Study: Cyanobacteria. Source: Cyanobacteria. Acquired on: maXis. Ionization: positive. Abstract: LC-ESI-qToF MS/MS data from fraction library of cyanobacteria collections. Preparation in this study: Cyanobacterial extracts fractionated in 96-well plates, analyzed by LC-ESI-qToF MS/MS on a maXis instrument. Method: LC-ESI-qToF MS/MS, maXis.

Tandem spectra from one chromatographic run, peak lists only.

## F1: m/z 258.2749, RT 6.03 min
m/z | intensité
:-: | :-:
95.0858 | 9
103.0778 | 10
107.0920 | 10
189.1672 | 25
193.1434 | 9
204.9923 | 11
207.1695 | 10
210.9190 | 11
217.0805 | 10
256.2993 | 100

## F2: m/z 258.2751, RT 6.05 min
m/z | intensité
:-: | :-:
111.0830 | 6
135.1174 | 7
137.1400 | 6
149.1313 | 8
175.1583 | 9
195.1233 | 7
203.9507 | 8
207.1683 | 7
240.2709 | 6
256.3011 | 100

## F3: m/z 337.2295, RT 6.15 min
m/z | intensité
:-: | :-:
149.0939 | 100
194.1272 | 39
223.1318 | 13
236.1380 | 12
258.2766 | 12
263.1641 | 16
296.2611 | 13
319.2217 | 31
320.2281 | 10
335.2180 | 53

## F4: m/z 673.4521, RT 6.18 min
m/z | intensité
:-: | :-:
245.1101 | 15
257.1041 | 8
273.1470 | 8
274.1479 | 10
285.1400 | 17
331.2433 | 7
341.2066 | 17
357.1974 | 13
359.2167 | 100
360.2160 | 12

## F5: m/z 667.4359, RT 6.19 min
m/z | intensité
:-: | :-:
239.0937 | 57
257.1046 | 31
275.1143 | 20
335.1913 | 53
337.2339 | 100
338.2329 | 18
353.2018 | 54
353.2268 | 62
371.2133 | 22
439.2314 | 22

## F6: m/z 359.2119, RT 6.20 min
m/z | intensité
:-: | :-:
116.9925 | 29
191.0715 | 39
215.1046 | 34
216.1093 | 27
231.0970 | 35
233.1124 | 24
245.1116 | 88
257.1144 | 29
341.2064 | 100
353.1990 | 23

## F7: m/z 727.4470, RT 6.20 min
m/z | intensité
:-: | :-:
142.0618 | 72
287.1504 | 81
307.1146 | 73
337.1885 | 72
396.2154 | 72
397.3056 | 72
425.3145 | 88
641.3428 | 100
687.4428 | 91
723.5106 | 78

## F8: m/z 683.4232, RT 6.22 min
m/z | intensité
:-: | :-:
155.1057 | 57
173.0599 | 60
185.0805 | 55
335.1998 | 69
336.1661 | 66
353.2325 | 86
354.2267 | 61
363.2530 | 65
364.2675 | 55
371.1657 | 100

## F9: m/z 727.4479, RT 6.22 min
m/z | intensité
:-: | :-:
186.0864 | 98
336.1953 | 87
337.2198 | 84
397.3058 | 100
398.3181 | 84
402.7514 | 86
413.2398 | 81
423.1748 | 84
706.4766 | 84
723.4941 | 86

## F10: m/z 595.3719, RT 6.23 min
m/z | intensité
:-: | :-:
121.0973 | 8
133.0983 | 9
169.0901 | 10
235.1280 | 8
280.1896 | 8
297.2478 | 10
380.2051 | 9
512.2007 | 10
523.3004 | 10
595.3787 | 100

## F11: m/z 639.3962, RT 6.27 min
m/z | intensité
:-: | :-:
140.9724 | 59
291.0489 | 61
320.2183 | 56
333.1678 | 52
341.2023 | 78
424.0677 | 61
553.3034 | 100
630.4896 | 60
636.4462 | 53
636.8323 | 54

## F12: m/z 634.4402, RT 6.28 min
m/z | intensité
:-: | :-:
177.1340 | 6
179.1129 | 6
247.2059 | 10
317.2038 | 8
318.2069 | 6
319.2231 | 100
320.2277 | 32
335.2689 | 6
337.2333 | 13
521.3398 | 6

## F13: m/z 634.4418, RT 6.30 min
m/z | intensité
:-: | :-:
291.2365 | 5
317.2139 | 8
319.2226 | 100
320.2271 | 22
321.2209 | 6
338.2338 | 6
340.2178 | 5
341.2066 | 8
493.3053 | 7
634.4486 | 9

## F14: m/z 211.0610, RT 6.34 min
m/z | intensité
:-: | :-:
126.0485 | 21
133.0592 | 18
144.0014 | 21
151.0036 | 21
153.0207 | 21
168.0974 | 25
177.1048 | 18
199.0663 | 17
209.0848 | 42
211.0638 | 100

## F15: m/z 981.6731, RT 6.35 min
m/z | intensité
:-: | :-:
211.0639 | 100
229.0761 | 36
335.1879 | 96
336.1926 | 31
353.2003 | 54
359.2128 | 40
383.1726 | 30
507.2990 | 33
667.4429 | 71
668.4517 | 51

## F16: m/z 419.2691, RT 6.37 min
m/z | intensité
:-: | :-:
95.0905 | 14
210.0526 | 10
226.1723 | 9
255.2279 | 10
263.2324 | 10
272.1841 | 13
279.0459 | 13
325.1571 | 11
337.2353 | 11
419.2749 | 100

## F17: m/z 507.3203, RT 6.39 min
m/z | intensité
:-: | :-:
149.0973 | 74
152.1162 | 75
221.1185 | 82
230.1075 | 74
333.1952 | 86
337.2320 | 86
373.8290 | 79
421.2230 | 100
422.2219 | 99
462.1766 | 77

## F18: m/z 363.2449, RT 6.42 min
m/z | intensité
:-: | :-:
144.0612 | 89
171.1721 | 87
181.0627 | 87
195.2317 | 85
226.0257 | 85
262.1292 | 87
263.1678 | 87
265.2181 | 98
305.1685 | 85
321.1957 | 100

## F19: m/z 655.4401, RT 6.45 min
m/z | intensité
:-: | :-:
207.1006 | 40
208.1024 | 10
209.1076 | 5
319.2211 | 8
337.2341 | 100
338.2372 | 50
341.2044 | 37
342.2104 | 7
359.2184 | 7
363.2480 | 12

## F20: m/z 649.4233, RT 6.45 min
m/z | intensité
:-: | :-:
155.1049 | 4
207.0990 | 50
208.1000 | 9
211.0649 | 3
319.2253 | 4
335.1909 | 5
337.2353 | 100
338.2390 | 23
353.2049 | 6
371.2060 | 4

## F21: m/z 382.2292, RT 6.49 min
m/z | intensité
:-: | :-:
107.0879 | 6
195.1123 | 5
246.0841 | 5
335.1858 | 6
353.2006 | 8
363.3026 | 8
371.2093 | 12
379.2068 | 7
379.2968 | 7
382.2343 | 100

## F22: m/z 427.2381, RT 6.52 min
m/z | intensité
:-: | :-:
105.0708 | 14
133.1014 | 14
147.1232 | 12
285.2214 | 15
307.2036 | 77
308.2037 | 13
325.2238 | 15
367.2226 | 100
368.2304 | 52
385.1867 | 14

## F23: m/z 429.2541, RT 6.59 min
m/z | intensité
:-: | :-:
226.9513 | 40
307.2031 | 27
362.6728 | 16
363.2455 | 22
367.2214 | 56
368.2232 | 34
369.2388 | 100
370.2414 | 29
426.7607 | 26
427.2449 | 94

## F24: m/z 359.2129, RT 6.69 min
m/z | intensité
:-: | :-:
145.0136 | 59
175.0556 | 76
191.1047 | 60
205.0788 | 64
224.7648 | 58
279.1932 | 58
288.9195 | 100
297.2239 | 61
305.2434 | 59
357.2899 | 83

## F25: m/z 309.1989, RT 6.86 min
m/z | intensité
:-: | :-:
135.0434 | 17
186.9700 | 18
221.1482 | 29
223.1905 | 18
231.8741 | 18
233.1487 | 19
241.1421 | 19
270.3192 | 17
291.2700 | 18
307.2251 | 100

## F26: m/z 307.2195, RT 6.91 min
m/z | intensité
:-: | :-:
107.0858 | 3
109.0970 | 3
175.1424 | 3
210.9998 | 3
233.1333 | 3
264.1535 | 4
269.2042 | 3
305.1538 | 21
305.2047 | 3
307.2234 | 100

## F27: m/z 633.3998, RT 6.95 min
m/z | intensité
:-: | :-:
158.9626 | 7
264.2020 | 5
301.1828 | 6
307.2238 | 100
308.2268 | 21
309.2297 | 8
310.2058 | 7
333.1696 | 6
349.1758 | 47
588.3401 | 6

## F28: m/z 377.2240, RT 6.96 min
m/z | intensité
:-: | :-:
121.0644 | 9
223.1286 | 18
240.9283 | 8
279.1553 | 21
307.2266 | 10
319.2198 | 9
337.1520 | 9
375.1959 | 10
375.2559 | 16
377.2293 | 100

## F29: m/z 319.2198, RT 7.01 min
m/z | intensité
:-: | :-:
119.0474 | 4
121.0996 | 4
123.1186 | 3
129.0675 | 3
135.1174 | 3
171.1175 | 3
301.2211 | 3
317.1157 | 4
317.2056 | 10
319.2237 | 100

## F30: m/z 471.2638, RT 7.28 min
m/z | intensité
:-: | :-:
131.0878 | 11
291.2082 | 35
292.2163 | 13
351.2281 | 100
352.2337 | 49
387.2478 | 13
411.2524 | 97
412.2530 | 32
440.7254 | 10
471.2688 | 41

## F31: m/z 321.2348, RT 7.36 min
m/z | intensité
:-: | :-:
136.1674 | 4
177.1241 | 4
209.1105 | 4
210.1075 | 4
275.1507 | 4
283.0709 | 4
319.1226 | 4
319.1516 | 4
319.2224 | 49
321.2394 | 100

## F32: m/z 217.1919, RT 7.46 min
m/z | intensité
:-: | :-:
133.0478 | 12
133.1046 | 25
135.1162 | 12
145.0663 | 12
147.1178 | 32
154.0704 | 26
175.1537 | 12
208.1387 | 14
215.0852 | 12
217.1948 | 100

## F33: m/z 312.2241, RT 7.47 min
m/z | intensité
:-: | :-:
130.0642 | 87
143.0263 | 71
251.1962 | 79
281.2454 | 67
283.2014 | 69
304.7128 | 96
310.1287 | 100

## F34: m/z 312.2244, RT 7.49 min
m/z | intensité
:-: | :-:
165.1279 | 5
205.1546 | 5
217.1953 | 6
280.0516 | 5
294.0932 | 5
301.1551 | 5
301.7460 | 5
305.2201 | 5
310.1846 | 6
312.2290 | 100

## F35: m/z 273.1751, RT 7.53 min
m/z | intensité
:-: | :-:
82.9390 | 19
188.1747 | 16
209.1911 | 14
212.2101 | 15
229.2169 | 39
230.2186 | 100
231.2191 | 36
240.1784 | 15
247.2249 | 15
248.2239 | 15

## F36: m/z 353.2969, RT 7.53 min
m/z | intensité
:-: | :-:
115.9129 | 53
148.0880 | 46
226.9543 | 41
267.1640 | 98
273.1810 | 84
275.1969 | 39
285.1801 | 100
286.1720 | 41
312.2213 | 41
333.2147 | 41

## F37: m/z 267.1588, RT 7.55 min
m/z | intensité
:-: | :-:
103.0706 | 8
117.0923 | 8
121.1017 | 9
145.1191 | 12
211.0606 | 9
211.2050 | 34
229.2157 | 100
230.2222 | 8
265.1346 | 9
267.1618 | 17

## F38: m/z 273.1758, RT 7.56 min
m/z | intensité
:-: | :-:
103.0749 | 10
194.1936 | 9
212.2096 | 20
229.2148 | 34
230.2193 | 100
231.2220 | 13
247.2293 | 12
248.2258 | 19
271.0742 | 18
271.1148 | 14

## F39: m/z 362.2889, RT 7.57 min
m/z | intensité
:-: | :-:
226.9497 | 52
227.0832 | 53
247.2061 | 55
279.1200 | 67
283.1328 | 63
286.3042 | 58
301.1445 | 100
324.1636 | 81
342.1714 | 88
360.1530 | 55

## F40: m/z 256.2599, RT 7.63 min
m/z | intensité
:-: | :-:
102.0931 | 92
149.1287 | 90
151.0109 | 73
184.0611 | 100
186.9562 | 71
189.0848 | 69
226.1423 | 84

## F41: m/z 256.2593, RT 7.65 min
m/z | intensité
:-: | :-:
97.0628 | 82
101.9102 | 75
102.0918 | 100
125.0941 | 71
133.0844 | 65
147.1235 | 81
168.8520 | 76
196.9595 | 71
203.1469 | 68
232.9336 | 76

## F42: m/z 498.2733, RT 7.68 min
m/z | intensité
:-: | :-:
158.9630 | 48
186.0837 | 34
226.9520 | 100
360.8935 | 40
365.2889 | 36
397.1312 | 38
430.9166 | 45
459.3424 | 40
481.3648 | 42
495.5654 | 87

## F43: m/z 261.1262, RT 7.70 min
m/z | intensité
:-: | :-:
97.1021 | 57
111.0767 | 55
122.1091 | 58
132.0876 | 49
134.0414 | 56
194.9398 | 55
224.1415 | 62
225.0692 | 79
259.0737 | 53
259.2886 | 100

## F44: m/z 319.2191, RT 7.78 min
m/z | intensité
:-: | :-:
94.0646 | 2
127.0739 | 2
189.0874 | 2
205.9162 | 2
231.1982 | 2
258.1740 | 2
289.1367 | 2
312.2559 | 2
317.1219 | 4
319.2238 | 100

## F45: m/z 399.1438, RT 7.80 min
m/z | intensité
:-: | :-:
95.0885 | 7
149.0559 | 9
265.2177 | 11
273.1534 | 8
316.1721 | 8
319.2239 | 19
366.7548 | 8
379.2353 | 8
397.1565 | 8
399.1486 | 100

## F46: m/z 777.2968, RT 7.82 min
m/z | intensité
:-: | :-:
149.0578 | 7
170.1112 | 5
205.1517 | 6
305.2131 | 5
399.1501 | 70
400.1512 | 17
401.1473 | 100
402.1507 | 20
481.6660 | 5
606.2001 | 6

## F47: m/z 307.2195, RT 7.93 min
m/z | intensité
:-: | :-:
109.1011 | 8
137.1352 | 9
143.1048 | 11
203.1809 | 8
221.0354 | 8
233.1119 | 8
236.9289 | 8
250.1530 | 8
262.1484 | 8
305.1581 | 100

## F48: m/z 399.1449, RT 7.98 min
m/z | intensité
:-: | :-:
149.0575 | 44
151.1480 | 5
171.1737 | 5
229.1946 | 6
247.2073 | 6
265.2161 | 28
266.2189 | 9
319.2246 | 100
320.2280 | 25
347.1432 | 6

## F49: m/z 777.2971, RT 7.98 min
m/z | intensité
:-: | :-:
149.0566 | 5
319.2243 | 11
399.1510 | 90
400.1541 | 19
401.1487 | 100
402.1523 | 18

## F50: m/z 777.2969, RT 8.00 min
m/z | intensité
:-: | :-:
149.0577 | 6
275.2397 | 3
319.2246 | 3
320.2270 | 5
399.1508 | 100
400.1516 | 17
401.1472 | 77
402.1522 | 16
405.2635 | 3
774.5129 | 3

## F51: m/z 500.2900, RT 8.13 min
m/z | intensité
:-: | :-:
124.0865 | 18
133.0844 | 19
205.1211 | 100
206.1236 | 30
226.9495 | 40
241.1012 | 18
245.1159 | 18
359.1767 | 26
409.1148 | 18
461.1259 | 26

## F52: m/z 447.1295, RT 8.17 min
m/z | intensité
:-: | :-:
149.0567 | 19
226.9480 | 15
305.2130 | 12
311.9431 | 12
319.2236 | 100
403.6822 | 13
428.3201 | 11
444.2246 | 10
444.2749 | 16
445.3197 | 18

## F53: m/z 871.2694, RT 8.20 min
m/z | intensité
:-: | :-:
149.0542 | 5
226.9591 | 4
252.7409 | 3
287.1942 | 5
319.2239 | 11
320.2265 | 13
447.1353 | 100
448.1385 | 22
449.1396 | 6
726.4988 | 4

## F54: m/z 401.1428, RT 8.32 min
m/z | intensité
:-: | :-:
105.0727 | 3
149.0560 | 10
287.2000 | 7
319.2219 | 34
320.2253 | 9
321.2353 | 4
399.1483 | 53
399.2193 | 5
399.3108 | 5
401.1479 | 100

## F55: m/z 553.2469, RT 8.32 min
m/z | intensité
:-: | :-:
65.0035 | 25
130.0346 | 23
137.1025 | 24
173.0773 | 100
174.0850 | 23
175.0817 | 22
418.9027 | 26
419.1757 | 32
551.3467 | 32
551.4180 | 38

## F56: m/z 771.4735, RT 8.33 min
m/z | intensité
:-: | :-:
149.0584 | 4
265.2139 | 3
319.2251 | 14
393.2939 | 9
394.1895 | 5
399.1503 | 100
399.1997 | 3
400.1518 | 14
401.1469 | 18
771.4823 | 7

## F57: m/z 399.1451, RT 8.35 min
m/z | intensité
:-: | :-:
149.0571 | 5
171.1757 | 1
248.2075 | 1
265.2152 | 5
266.2175 | 3
319.2242 | 31
320.2273 | 5
322.2383 | 1
347.1382 | 1
399.1510 | 100

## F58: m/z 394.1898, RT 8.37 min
m/z | intensité
:-: | :-:
149.0959 | 10
153.0899 | 17
171.1745 | 23
205.1950 | 19
248.2130 | 9
265.2158 | 100
266.2194 | 21
345.1344 | 18
347.1396 | 17
392.2059 | 12

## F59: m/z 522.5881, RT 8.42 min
m/z | intensité
:-: | :-:
133.0846 | 36
175.0108 | 42
196.0586 | 52
270.3192 | 100
320.8648 | 42
447.1580 | 55
455.0158 | 53
480.4791 | 36
487.4496 | 37
520.5813 | 52

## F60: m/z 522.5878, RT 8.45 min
m/z | intensité
:-: | :-:
111.1208 | 59
179.1450 | 58
183.9990 | 56
187.0325 | 58
220.9320 | 67
274.3259 | 76
420.2117 | 55
503.3185 | 63
505.3233 | 56
520.5884 | 100

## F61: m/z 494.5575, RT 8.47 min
m/z | intensité
:-: | :-:
158.9666 | 5
225.0991 | 5
243.2945 | 5
288.9170 | 14
295.1071 | 5
368.3119 | 6
446.3545 | 5
471.7588 | 5
492.2977 | 5
494.5648 | 100

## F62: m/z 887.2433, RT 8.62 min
m/z | intensité
:-: | :-:
192.9661 | 5
218.9218 | 5
226.9462 | 6
255.9467 | 8
463.1094 | 100
464.1137 | 36
465.1116 | 15
467.3453 | 8
839.8893 | 6
885.3372 | 6

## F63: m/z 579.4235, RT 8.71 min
m/z | intensité
:-: | :-:
133.0638 | 8
239.2384 | 10
301.1743 | 9
301.2105 | 100
302.2130 | 30
415.2286 | 8
492.5245 | 8
496.4147 | 8
541.3509 | 8
577.3295 | 12

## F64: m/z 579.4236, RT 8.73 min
m/z | intensité
:-: | :-:
121.9002 | 5
280.2215 | 5
301.1714 | 8
301.2115 | 100
302.2154 | 21
342.2288 | 5
441.2891 | 5
477.2819 | 5
532.2988 | 5
576.3921 | 5

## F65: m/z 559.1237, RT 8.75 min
m/z | intensité
:-: | :-:
213.1445 | 6
232.0890 | 6
235.1402 | 7
268.8483 | 6
301.2104 | 100
301.3693 | 6
302.2158 | 16
347.1247 | 7
447.1282 | 7
515.3268 | 6

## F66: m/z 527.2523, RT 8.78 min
m/z | intensité
:-: | :-:
90.9825 | 19
197.9749 | 21
291.8440 | 21
293.0080 | 21
309.1900 | 23
455.7507 | 21
470.9375 | 19
523.5969 | 70
524.6013 | 60
525.2832 | 100

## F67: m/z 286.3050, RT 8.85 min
m/z | intensité
:-: | :-:
60.0732 | 5
97.9629 | 4
102.1031 | 4
155.0585 | 5
161.1318 | 4
204.8894 | 5
245.9993 | 5
268.3034 | 4
284.2951 | 94
286.3091 | 100

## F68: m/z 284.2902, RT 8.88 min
m/z | intensité
:-: | :-:
102.0925 | 97
115.9685 | 100
130.1254 | 95
131.0967 | 90
144.1376 | 87
173.1724 | 85
188.0435 | 83
199.0684 | 77
214.2209 | 83
217.9688 | 78

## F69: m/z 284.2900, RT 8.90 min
m/z | intensité
:-: | :-:
102.0891 | 76
107.0899 | 91
116.1058 | 100
208.1329 | 83
209.2312 | 79
245.8716 | 79
247.2404 | 74
254.2208 | 83
268.2975 | 76
282.1773 | 76

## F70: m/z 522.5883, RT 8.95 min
m/z | intensité
:-: | :-:
167.0234 | 78
209.1133 | 81
232.1316 | 76
270.3141 | 79
381.9225 | 87
439.4141 | 81
480.4746 | 100
493.4527 | 76
498.4958 | 73
520.6495 | 83

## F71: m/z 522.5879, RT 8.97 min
m/z | intensité
:-: | :-:
167.1315 | 58
247.9515 | 61
270.3106 | 75
405.8571 | 57
481.3303 | 61
482.4968 | 56
503.3105 | 97
519.2701 | 100
520.3304 | 55
520.5750 | 55

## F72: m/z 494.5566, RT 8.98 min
m/z | intensité
:-: | :-:
158.9626 | 65
213.0808 | 65
226.9495 | 62
270.3151 | 71
288.9155 | 100
387.1446 | 65
425.8898 | 68
453.1671 | 70
479.3194 | 67
492.5072 | 62

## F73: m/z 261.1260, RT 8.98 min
m/z | intensité
:-: | :-:
92.9197 | 7
120.0811 | 9
177.8819 | 5
197.0911 | 6
215.0609 | 5
244.0277 | 7
259.0763 | 10
259.1288 | 6
259.2802 | 10
261.1297 | 100

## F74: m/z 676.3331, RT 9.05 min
m/z | intensité
:-: | :-:
189.0137 | 36
286.1378 | 72
298.3192 | 41
413.1937 | 56
434.1906 | 100
435.1908 | 56
476.2953 | 45
505.3186 | 41
548.2751 | 46
618.2654 | 38

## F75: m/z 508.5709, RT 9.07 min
m/z | intensité
:-: | :-:
135.1124 | 69
171.1720 | 78
224.9318 | 70
254.2843 | 83
256.2880 | 83
285.3019 | 88
301.0550 | 70
304.9734 | 69
415.7925 | 100
498.2922 | 81

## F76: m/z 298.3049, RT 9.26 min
m/z | intensité
:-: | :-:
123.1051 | 5
183.8370 | 7
256.2641 | 100
257.2669 | 35
258.7277 | 5
258.9102 | 5
258.9871 | 5
265.0210 | 5
268.1504 | 6
279.9716 | 4

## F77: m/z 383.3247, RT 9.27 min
m/z | intensité
:-: | :-:
133.0990 | 13
135.1104 | 15
159.1162 | 16
161.1336 | 15
211.1479 | 15
241.1950 | 12
365.3228 | 19
367.3388 | 37
368.3381 | 12
383.3282 | 100

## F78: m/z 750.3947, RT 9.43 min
m/z | intensité
:-: | :-:
158.9615 | 9
220.9319 | 12
266.1790 | 10
683.4288 | 13
684.4300 | 13
693.3461 | 15
709.3781 | 100
710.3830 | 73
711.3765 | 70
712.3777 | 23

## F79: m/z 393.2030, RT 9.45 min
m/z | intensité
:-: | :-:
123.1162 | 83
158.9640 | 81
190.0549 | 76
201.1307 | 100
220.1103 | 84
283.2381 | 74
307.2437 | 76
311.1914 | 79
327.9298 | 81
362.1763 | 79

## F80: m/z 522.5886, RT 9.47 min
m/z | intensité
:-: | :-:
137.0558 | 32
184.8857 | 44
320.8714 | 31
388.8493 | 41
419.8441 | 33
421.7589 | 39
456.2347 | 30
481.3687 | 29
485.3666 | 33
520.5775 | 100

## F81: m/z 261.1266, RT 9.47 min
m/z | intensité
:-: | :-:
72.9527 | 6
111.0367 | 6
161.9666 | 9
187.0703 | 8
208.1385 | 7
258.9164 | 6
259.0818 | 15
259.2784 | 5
261.1299 | 100

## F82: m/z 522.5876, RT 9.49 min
m/z | intensité
:-: | :-:
66.0167 | 39
229.1389 | 36
232.1312 | 48
270.3176 | 100
297.0792 | 38
353.2136 | 37
388.8502 | 81
485.3517 | 37
505.0586 | 37
520.5818 | 90

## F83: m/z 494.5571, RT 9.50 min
m/z | intensité
:-: | :-:
127.1547 | 82
171.1953 | 85
194.1816 | 95
431.4767 | 80
432.0805 | 73
462.2698 | 96
491.2972 | 82
492.1754 | 100
492.3207 | 93
492.5239 | 78

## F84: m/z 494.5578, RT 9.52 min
m/z | intensité
:-: | :-:
226.9528 | 13
242.2874 | 5
288.9406 | 5
289.9259 | 6
400.8282 | 5
427.1593 | 5
463.2853 | 5
471.7971 | 5
491.3078 | 6
494.5638 | 100

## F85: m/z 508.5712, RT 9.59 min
m/z | intensité
:-: | :-:
100.0761 | 3
215.0929 | 3
256.2650 | 3
265.9680 | 3
272.1414 | 3
284.2950 | 3
307.8916 | 4
336.8415 | 3
505.3267 | 6
508.5769 | 100

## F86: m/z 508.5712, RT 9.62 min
m/z | intensité
:-: | :-:
142.0591 | 7
256.2639 | 13
257.2684 | 12
265.9647 | 8
284.2964 | 10
364.7907 | 7
440.1525 | 7
447.8101 | 8
477.3904 | 8
508.5780 | 100

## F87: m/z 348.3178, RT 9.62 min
m/z | intensité
:-: | :-:
186.0510 | 4
218.1745 | 4
259.0800 | 4
261.9615 | 4
262.8610 | 4
346.1518 | 3
346.2352 | 3
348.3226 | 100

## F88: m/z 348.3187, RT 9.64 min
m/z | intensité
:-: | :-:
91.8998 | 89
179.7848 | 72
241.0890 | 64
242.7513 | 100
246.0526 | 63
283.8749 | 81
318.2921 | 67
318.8001 | 75
325.1175 | 66
345.9983 | 63

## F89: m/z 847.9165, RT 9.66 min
m/z | intensité
:-: | :-:
200.9544 | 4
226.9511 | 7
309.1094 | 4
520.5777 | 4
521.5825 | 4
522.5971 | 100
523.6008 | 37
524.6022 | 11
651.8671 | 4
808.0049 | 4

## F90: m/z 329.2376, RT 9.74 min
m/z | intensité
:-: | :-:
103.0768 | 31
137.1328 | 28
179.0889 | 36
267.2678 | 30
268.2703 | 33
285.2808 | 61
286.2852 | 100
326.3412 | 40
327.2066 | 35
327.3456 | 58

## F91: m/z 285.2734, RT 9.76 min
m/z | intensité
:-: | :-:
95.0885 | 65
111.0787 | 100
133.0821 | 79
139.1093 | 65
141.1567 | 66
157.1224 | 72
212.2678 | 90
239.1502 | 79
239.1921 | 82
243.1359 | 68

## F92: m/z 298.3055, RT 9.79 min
m/z | intensité
:-: | :-:
86.1080 | 63
152.1528 | 59
162.0123 | 69
184.8894 | 98
186.8854 | 52
233.8996 | 53
263.2387 | 53
276.8765 | 52
279.1431 | 100
288.8866 | 66

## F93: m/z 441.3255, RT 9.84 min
m/z | intensité
:-: | :-:
158.9614 | 45
197.2249 | 46
244.1922 | 48
265.9613 | 43
320.3262 | 53
343.9317 | 44
401.2905 | 54
438.2327 | 70
439.2383 | 100
439.3393 | 86

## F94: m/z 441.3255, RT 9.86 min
m/z | intensité
:-: | :-:
121.0666 | 24
191.1733 | 22
262.8998 | 23
311.2968 | 24
368.1703 | 25
397.3176 | 23
437.2328 | 100
438.2397 | 37
439.2478 | 34
439.3394 | 45

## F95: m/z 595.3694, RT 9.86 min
m/z | intensité
:-: | :-:
173.0808 | 10
238.8998 | 10
525.2933 | 18
527.3053 | 16
528.2975 | 12
546.8102 | 10
547.3097 | 10
592.5280 | 12
592.9253 | 11
595.3769 | 100

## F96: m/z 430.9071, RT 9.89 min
m/z | intensité
:-: | :-:
108.0807 | 9
158.9643 | 9
226.9524 | 100
348.9848 | 10
406.2055 | 9
415.2530 | 11
428.2377 | 15
429.1685 | 13
429.2356 | 15
429.3155 | 23

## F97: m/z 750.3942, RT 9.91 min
m/z | intensité
:-: | :-:
226.9516 | 3
693.3463 | 3
709.3787 | 100
710.3835 | 49
711.3784 | 52
712.3808 | 17
713.3816 | 6
747.8461 | 2

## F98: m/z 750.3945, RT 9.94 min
m/z | intensité
:-: | :-:
653.3178 | 3
693.3510 | 6
695.3428 | 5
709.3798 | 100
710.3836 | 46
711.3793 | 59
712.3811 | 19
713.3757 | 5
747.8494 | 3
750.4040 | 4

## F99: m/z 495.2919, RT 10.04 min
m/z | intensité
:-: | :-:
90.9749 | 37
187.1467 | 45
226.9506 | 100
242.2833 | 63
328.2074 | 42
349.1820 | 42
362.4339 | 49
439.7935 | 35
464.2408 | 40
493.2721 | 38

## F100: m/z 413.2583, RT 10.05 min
m/z | intensité
:-: | :-:
109.1032 | 90
171.0054 | 37
173.1305 | 55
291.2220 | 36
302.1575 | 36
345.9279 | 37
371.1665 | 55
377.1994 | 37
410.4674 | 55
411.4729 | 100
